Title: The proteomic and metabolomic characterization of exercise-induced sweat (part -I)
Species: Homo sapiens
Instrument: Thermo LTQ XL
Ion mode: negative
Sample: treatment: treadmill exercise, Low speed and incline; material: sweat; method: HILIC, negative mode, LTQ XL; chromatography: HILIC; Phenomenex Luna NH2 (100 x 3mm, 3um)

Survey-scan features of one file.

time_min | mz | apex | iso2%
1.43 | 247.044 | 3.7e4 | -
1.43 | 106.923 | 5.4e4 | -
1.44 | 140.976 | 4.1e5 | -
1.44 | 125.947 | 1.3e5 | -
1.44 | 356.983 | 5.9e4 | -
1.44 | 108.920 | 5.1e4 | -
1.44 | 142.973 | 4.1e5 | -
1.44 | 123.950 | 1.1e5 | -
1.44 | 195.977 | 1.0e5 | -
1.44 | 248.980 | 4.5e4 | -
1.44 | 132.031 | 3.9e4 | -
1.45 | 186.808 | 3.7e4 | -
1.48 | 133.015 | 7.7e5 | -
1.48 | 231.032 | 6.6e4 | -
1.48 | 115.004 | 5.3e4 | -
1.48 | 186.046 | 8.2e4 | -
1.48 | 225.063 | 3.5e4 | -
1.48 | 130.052 | 3.1e4 | -
1.49 | 100.961 | 3.6e4 | -
1.49 | 117.997 | 3.0e4 | -
1.49 | 128.036 | 3.2e5 | -
1.50 | 183.042 | 4.0e4 | -
1.50 | 102.957 | 4.4e4 | -
1.51 | 187.042 | 2.6e5 | -
1.51 | 179.057 | 4.1e4 | -
1.52 | 129.056 | 4.5e4 | -
1.53 | 137.009 | 2.2e4 | -
1.54 | 160.062 | 1.1e5 | -
1.54 | 186.807 | 4.0e4 | -
1.54 | 196.038 | 3.8e4 | -
1.58 | 117.020 | 2.8e4 | -
1.58 | 247.042 | 6.1e4 | -
1.59 | 257.070 | 3.8e4 | -
1.66 | 263.081 | 6.3e4 | -
1.66 | 186.812 | 3.0e4 | -
1.67 | 227.104 | 2.0e5 | -
1.67 | 129.056 | 3.9e4 | -
1.68 | 247.041 | 3.1e4 | -
1.70 | 115.041 | 2.5e4 | -
1.71 | 186.808 | 3.0e4 | -
